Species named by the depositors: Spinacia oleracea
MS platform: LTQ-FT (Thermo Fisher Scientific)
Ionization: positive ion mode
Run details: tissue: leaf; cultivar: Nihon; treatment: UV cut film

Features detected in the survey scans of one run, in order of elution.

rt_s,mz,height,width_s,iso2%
1601,304.640,8.0e3,95,-
1602,1123.682,2.7e4,53,29
1602,350.117,2.7e4,72,-
1602,926.494,1.3e4,18,-
1604,763.284,2.7e4,7,-
1604,236.184,2.3e4,14,-
1604,541.282,2.0e4,26,-
1604,779.279,1.0e4,9,-
1606,1382.061,1.0e4,14,-
1608,551.353,1.6e4,82,-
1608,1120.732,1.3e4,94,-
1608,1140.660,1.1e4,53,-
1608,667.152,8.6e3,9,-
1608,340.212,8.2e3,9,-
1610,1263.567,1.5e4,15,-
1610,378.030,9.2e3,50,-
1613,572.265,2.8e4,7,-
1613,425.274,1.3e4,28,-
1615,614.290,1.9e4,14,-
1617,503.338,2.3e4,10,-
1617,1267.087,2.1e4,10,-
1617,614.283,1.8e4,15,-
1617,394.894,1.2e4,14,-
1617,502.593,1.2e4,44,-
1617,460.718,1.1e4,14,-
1617,661.359,9.0e3,17,-
1617,859.193,8.7e3,8,-
1619,1103.530,2.5e4,10,-
1619,1265.509,2.4e4,10,28
1619,812.416,2.4e4,10,-
1619,691.057,2.1e4,33,-
1619,1283.587,1.9e4,12,-
1619,789.778,1.8e4,30,-
1619,552.853,1.7e4,35,-
1619,957.471,1.5e4,10,-
1619,502.602,1.2e4,14,-
1619,425.279,1.2e4,17,-
1619,394.903,1.2e4,10,-
1619,1382.082,1.2e4,28,-
1619,680.767,1.1e4,8,-
1621,574.280,1.7e4,8,-
1621,552.861,1.6e4,14,-
1621,653.137,1.6e4,8,-
1623,308.001,1.2e4,57,-
1625,691.044,2.0e4,15,-
1625,614.265,1.9e4,13,-
1625,789.761,1.6e4,13,-
1625,552.843,1.6e4,28,-
1625,425.262,1.1e4,22,-
1625,460.702,1.0e4,17,-
1625,368.562,9.1e3,34,-
1625,249.206,8.4e3,15,-
1627,971.487,1.9e4,7,-
1627,807.347,1.7e4,9,-
1627,987.482,1.7e4,9,-
1627,1105.649,1.3e4,11,-
1627,1189.851,1.3e4,7,-
1627,394.889,1.2e4,15,-
1627,502.581,1.2e4,20,-
1627,394.883,1.1e4,19,-
1629,1151.542,1.2e4,11,-
1629,309.998,1.2e4,42,-
1629,614.249,1.0e4,9,-
1629,552.822,1.0e4,9,-
1629,691.032,9.7e3,21,-
1629,502.573,8.5e3,9,-
1629,425.256,8.1e3,15,-
1630,236.184,2.3e4,25,-
1630,614.259,1.9e4,13,-
1630,552.834,1.6e4,13,-
1630,1382.043,1.2e4,18,-
1630,394.887,1.1e4,24,-
1630,425.267,1.0e4,56,-
1632,1103.106,1.5e4,7,-
1632,460.696,1.1e4,20,-
1634,1139.657,1.4e4,35,-
1634,1102.851,1.2e4,9,-
1636,350.117,2.6e4,55,-
1638,616.291,2.6e4,9,-
1638,541.282,1.5e4,16,-
1638,1003.923,1.2e4,9,-
1638,1384.642,1.2e4,7,-
1638,460.718,1.1e4,7,-
1638,1089.514,1.1e4,9,-
1640,469.354,1.7e4,35,-
1640,552.836,1.4e4,7,-
1640,309.998,9.8e3,11,-
1643,1123.682,2.4e4,35,-
1645,1087.410,2.6e4,11,-
1647,1103.531,2.1e4,7,-
1647,1252.600,2.0e4,7,-
1647,679.370,2.0e4,9,-
1647,552.884,1.9e4,6,-
1647,1253.576,1.3e4,7,-
1647,825.429,1.3e4,7,-
1647,425.298,1.3e4,9,-
1647,394.919,1.2e4,9,-
1647,957.472,1.2e4,11,-
1647,816.058,1.1e4,19,-
1649,933.068,3.0e4,16,-
